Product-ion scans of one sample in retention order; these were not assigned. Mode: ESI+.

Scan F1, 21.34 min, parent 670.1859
data = [(147.066, 5), (149.045, 33), (167.055, 5), (207.032, 6), (221.084, 41), (225.043, 29), (239.095, 16), (266.999, 7), (281.051, 18), (285.010, 23), (299.062, 17), (341.018, 100), (355.070, 69), (359.029, 99), (400.985, 16), (418.995, 6), (429.089, 39), (475.004, 8)]

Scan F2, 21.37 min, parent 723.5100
data = [(184.106, 7), (309.317, 4), (351.121, 5), (421.267, 7), (435.152, 4), (463.325, 5), (478.958, 6), (495.219, 5), (519.490, 5), (577.536, 9), (593.472, 13), (598.926, 21), (599.680, 45), (607.462, 7), (608.456, 5), (623.434, 5), (625.601, 29), (635.420, 4), (647.461, 4), (661.541, 7), (663.401, 66), (664.515, 100), (704.707, 13), (705.522, 65), (706.586, 30), (723.513, 47)]

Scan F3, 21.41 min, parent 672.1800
data = [(149.045, 58), (151.042, 13), (221.084, 68), (222.086, 16), (223.080, 22), (225.043, 47), (226.043, 14), (239.095, 28), (281.051, 20), (285.009, 34), (286.010, 13), (287.008, 19), (299.062, 17), (301.059, 12), (341.018, 93), (342.018, 54), (343.016, 100), (355.070, 52), (356.070, 30), (357.068, 66), (359.029, 100), (360.029, 50), (361.026, 97), (400.986, 14), (402.981, 22), (429.089, 16), (430.090, 12), (431.086, 37)]

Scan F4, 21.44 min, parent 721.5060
data = [(183.202, 6), (184.170, 95), (185.157, 36), (186.135, 13), (237.159, 6), (239.121, 6), (265.236, 7), (289.282, 7), (335.269, 6), (423.320, 6), (435.527, 8), (464.406, 6), (493.565, 8), (507.477, 6), (534.345, 7), (536.517, 10), (574.688, 6), (578.707, 21), (579.691, 15), (580.788, 24), (591.478, 13), (596.729, 12), (633.926, 6), (645.605, 6), (652.257, 6), (661.622, 13), (703.584, 23), (721.502, 100)]

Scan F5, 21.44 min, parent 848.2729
data = [(146.982, 5), (149.045, 18), (184.073, 23), (221.084, 7), (223.063, 17), (225.043, 13), (237.079, 100), (266.999, 13), (281.051, 34), (285.010, 44), (299.061, 29), (341.017, 35), (355.070, 100), (359.028, 35), (371.102, 5), (429.088, 9), (664.536, 8)]

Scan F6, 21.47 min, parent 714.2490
data = [(207.069, 5), (237.098, 100), (311.112, 16), (355.093, 8), (371.104, 13), (385.200, 6), (445.141, 7), (459.170, 6), (607.233, 10)]

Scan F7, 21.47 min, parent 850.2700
data = [(149.044, 11), (184.073, 66), (223.063, 15), (225.043, 6), (237.079, 100), (238.080, 24), (239.077, 21), (281.051, 14), (285.009, 19), (286.006, 7), (287.008, 7), (299.063, 14), (300.062, 6), (341.017, 12), (342.016, 6), (343.017, 9), (355.070, 38), (356.072, 14), (357.067, 30), (359.033, 7), (360.026, 7), (361.025, 9), (429.002, 5)]

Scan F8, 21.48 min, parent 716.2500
data = [(237.079, 100), (238.080, 30), (239.076, 33)]

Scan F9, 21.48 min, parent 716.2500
data = [(207.059, 5), (223.046, 5), (237.061, 100), (238.101, 35), (239.089, 44), (311.078, 14), (312.095, 7), (313.102, 9), (357.074, 6), (371.096, 10), (372.177, 7), (373.098, 10), (387.108, 5), (447.206, 5), (461.183, 7), (609.242, 9)]

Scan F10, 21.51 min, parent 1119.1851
data = [(836.497, 5), (859.803, 4), (1013.303, 10), (1054.944, 52), (1055.546, 7), (1071.075, 100), (1085.327, 5), (1101.727, 5), (1102.869, 4)]

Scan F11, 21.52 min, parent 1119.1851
data = [(788.300, 4), (797.811, 4), (813.995, 5), (829.984, 4), (965.230, 4), (966.207, 11), (1053.692, 21), (1054.328, 72), (1069.577, 7), (1070.360, 100), (1083.070, 4), (1100.821, 4)]

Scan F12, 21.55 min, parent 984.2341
data = [(283.180, 35), (361.429, 38), (506.578, 53), (523.415, 45), (641.481, 52), (726.474, 41), (753.742, 37), (787.105, 72), (796.734, 69), (800.939, 67), (801.666, 34), (821.402, 39), (824.731, 66), (834.738, 38), (836.906, 40), (858.863, 46), (861.010, 50), (877.437, 100), (894.370, 37), (896.072, 36), (899.875, 86), (913.945, 36), (922.961, 45), (924.732, 97), (925.830, 68), (940.876, 77), (965.963, 60), (966.705, 55)]

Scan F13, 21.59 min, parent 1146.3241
data = [(281.098, 18), (325.113, 7), (341.002, 10), (342.111, 11), (355.279, 45), (356.352, 12), (372.110, 7), (429.216, 29), (430.087, 20), (445.285, 12), (504.122, 19), (519.048, 8), (668.293, 10), (686.054, 18), (727.576, 13), (771.533, 9), (798.243, 13), (809.753, 8), (812.669, 8), (862.384, 12), (880.227, 10), (890.338, 7), (1048.562, 9), (1065.713, 10), (1087.972, 9), (1111.381, 50), (1112.384, 100), (1129.088, 15)]

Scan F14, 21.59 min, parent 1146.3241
data = [(281.112, 7), (299.104, 9), (341.145, 22), (355.140, 43), (355.875, 9), (359.042, 5), (371.232, 26), (429.174, 59), (445.095, 5), (503.340, 11), (520.296, 6), (577.207, 10), (651.307, 5), (729.810, 10), (796.671, 5), (818.526, 6), (834.951, 12), (862.735, 7), (880.126, 9), (934.627, 5), (950.784, 6), (960.629, 6), (967.021, 5), (1042.309, 8), (1058.245, 9), (1060.871, 6), (1110.282, 25), (1111.443, 100)]

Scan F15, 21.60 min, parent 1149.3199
data = [(281.998, 12), (341.061, 23), (355.113, 12), (356.161, 35), (357.140, 18), (371.292, 18), (372.168, 21), (374.129, 23), (429.120, 15), (430.126, 99), (431.062, 11), (446.515, 15), (492.240, 13), (502.822, 20), (505.300, 42), (506.143, 42), (594.297, 14), (831.586, 14), (836.513, 14), (843.854, 11), (952.292, 13), (1046.849, 14), (1076.181, 17), (1098.709, 15), (1105.538, 15), (1112.109, 27), (1113.455, 70), (1114.370, 100)]

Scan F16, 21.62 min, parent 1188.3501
data = [(274.966, 33), (552.248, 20), (597.695, 16), (613.372, 19), (668.983, 13), (751.088, 25), (780.500, 15), (802.919, 30), (808.658, 39), (820.943, 15), (825.711, 19), (849.527, 25), (850.711, 20), (861.048, 16), (884.615, 12), (904.462, 17), (922.850, 15), (994.015, 54), (1027.334, 28), (1048.969, 26), (1101.012, 100), (1103.941, 12), (1104.869, 23), (1128.900, 26), (1129.849, 75), (1130.972, 13), (1150.819, 22), (1171.997, 21)]

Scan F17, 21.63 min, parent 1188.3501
data = [(464.810, 12), (506.304, 17), (585.598, 21), (593.559, 19), (613.424, 100), (741.762, 11), (768.026, 14), (768.855, 13), (769.602, 20), (825.783, 17), (826.525, 13), (834.705, 41), (842.507, 13), (849.857, 58), (877.213, 16), (886.681, 21), (895.785, 14), (941.941, 13), (982.937, 12), (1012.726, 16), (1099.183, 23), (1100.242, 43), (1103.672, 21), (1104.376, 27), (1128.105, 13), (1128.950, 24), (1130.632, 15), (1171.240, 16)]

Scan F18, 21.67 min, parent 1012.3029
data = [(266.941, 7), (281.007, 31), (285.039, 4), (299.113, 9), (341.021, 22), (355.025, 59), (359.036, 6), (371.147, 17), (429.079, 100), (445.152, 19), (503.038, 96), (519.119, 7), (725.227, 6), (803.976, 5), (892.038, 20), (908.072, 12), (947.227, 5), (962.495, 19), (963.270, 75), (977.289, 32), (996.085, 50)]

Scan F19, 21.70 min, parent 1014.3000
data = [(267.106, 8), (281.136, 24), (282.119, 7), (283.076, 7), (299.169, 14), (301.196, 5), (341.040, 14), (355.247, 31), (356.213, 10), (357.256, 17), (373.280, 9), (417.058, 8), (429.193, 50), (430.204, 33), (431.210, 39), (445.254, 7), (447.205, 6), (503.222, 22), (504.233, 19), (505.269, 39), (519.291, 7), (725.171, 6), (924.189, 5), (963.343, 11), (964.241, 9), (965.292, 100), (979.026, 15), (998.267, 15)]

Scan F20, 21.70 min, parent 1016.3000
data = [(267.217, 8), (281.040, 14), (282.155, 9), (283.144, 23), (285.966, 17), (300.029, 8), (341.034, 10), (342.100, 8), (355.140, 16), (356.144, 10), (357.127, 26), (429.374, 30), (430.211, 47), (431.163, 50), (432.252, 19), (433.221, 8), (447.061, 11), (448.239, 10), (503.294, 9), (504.320, 19), (505.253, 37), (506.374, 19), (507.210, 14), (893.236, 8), (966.204, 16), (967.385, 100), (981.202, 50), (1000.050, 9)]

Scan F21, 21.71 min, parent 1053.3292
data = [(318.029, 9), (355.181, 10), (417.380, 9), (444.481, 9), (474.993, 20), (608.988, 7), (679.629, 7), (747.438, 14), (775.892, 20), (810.258, 10), (832.344, 8), (839.966, 7), (861.798, 9), (877.843, 7), (884.923, 12), (892.150, 69), (897.696, 13), (910.582, 15), (917.102, 13), (951.181, 8), (966.090, 100), (966.854, 9), (969.691, 9), (991.682, 9), (994.079, 13), (996.197, 28), (1005.309, 8), (1036.761, 31)]

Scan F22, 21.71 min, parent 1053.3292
data = [(535.251, 20), (577.526, 7), (623.369, 6), (630.594, 6), (631.674, 14), (634.426, 8), (669.294, 6), (679.637, 7), (757.304, 9), (765.535, 7), (775.485, 6), (803.117, 12), (822.902, 7), (831.125, 30), (834.619, 5), (877.076, 11), (891.148, 38), (906.887, 16), (921.700, 5), (923.680, 6), (934.833, 6), (964.508, 12), (965.139, 100), (968.796, 8), (993.718, 5), (995.164, 27), (1006.967, 7), (1035.514, 21)]

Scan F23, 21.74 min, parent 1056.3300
data = [(487.536, 14), (689.043, 16), (701.609, 15), (731.756, 15), (771.612, 15), (796.907, 20), (804.550, 17), (808.795, 14), (834.771, 30), (850.833, 12), (856.747, 20), (860.747, 17), (875.807, 13), (877.130, 13), (894.368, 46), (895.894, 16), (910.291, 18), (919.535, 17), (951.715, 12), (966.333, 17), (967.306, 28), (968.383, 81), (971.756, 51), (996.636, 21), (998.105, 100), (998.709, 23), (1009.897, 20), (1037.986, 16)]

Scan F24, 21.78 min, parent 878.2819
data = [(237.078, 20), (607.155, 6), (828.664, 17), (829.308, 100)]

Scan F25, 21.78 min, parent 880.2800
data = [(223.064, 4), (237.080, 100), (238.080, 26), (239.076, 22), (311.099, 6)]

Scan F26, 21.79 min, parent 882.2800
data = [(163.061, 5), (237.080, 100), (238.080, 46), (239.076, 57), (240.077, 10), (241.072, 5), (311.099, 5), (313.096, 5)]

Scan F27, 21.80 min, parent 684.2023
data = [(147.066, 6), (149.045, 32), (167.056, 6), (207.033, 6), (221.085, 49), (223.064, 7), (225.043, 34), (239.095, 18), (266.999, 7), (281.051, 18), (285.010, 23), (299.062, 17), (341.018, 100), (355.071, 73), (359.029, 97), (400.985, 18), (418.996, 6), (429.089, 45), (475.004, 8)]

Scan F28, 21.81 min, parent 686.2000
data = [(149.045, 65), (207.032, 12), (221.085, 72), (222.085, 19), (223.080, 23), (225.043, 51), (226.044, 13), (227.039, 16), (239.095, 26), (281.051, 23), (285.010, 29), (287.007, 16), (299.062, 23), (341.018, 100), (342.018, 57), (343.016, 95), (355.070, 65), (356.071, 45), (357.068, 66), (359.029, 94), (360.029, 55), (361.026, 90), (400.985, 14), (402.983, 20), (429.089, 26), (430.090, 24), (431.088, 51), (477.002, 13)]

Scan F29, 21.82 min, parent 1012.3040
data = [(805.070, 5), (892.085, 5), (893.077, 32), (909.041, 14), (964.290, 4), (981.285, 7), (997.173, 100)]

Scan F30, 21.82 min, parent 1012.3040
data = [(149.045, 74), (150.044, 8), (163.060, 19), (167.056, 12), (221.083, 12), (281.052, 9), (299.065, 8), (344.976, 15), (400.986, 33), (401.989, 26), (460.952, 32), (461.950, 24), (534.972, 24), (535.972, 18), (594.945, 10), (595.935, 15), (668.955, 15), (669.956, 52), (714.869, 41), (715.872, 100), (728.927, 14), (729.922, 37), (745.918, 9), (787.916, 9), (789.890, 16), (802.931, 13), (803.939, 47), (819.926, 9)]

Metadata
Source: Homo sapiens
MS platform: LTQ Orbitrap Velos
Extract: chloroform/methanol lipid phase (MPLEx)
Time: 8 h
Method: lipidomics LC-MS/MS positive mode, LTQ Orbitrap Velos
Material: hepatocarcinoma cell line cells
Treatment: mock infection (no virus)
Data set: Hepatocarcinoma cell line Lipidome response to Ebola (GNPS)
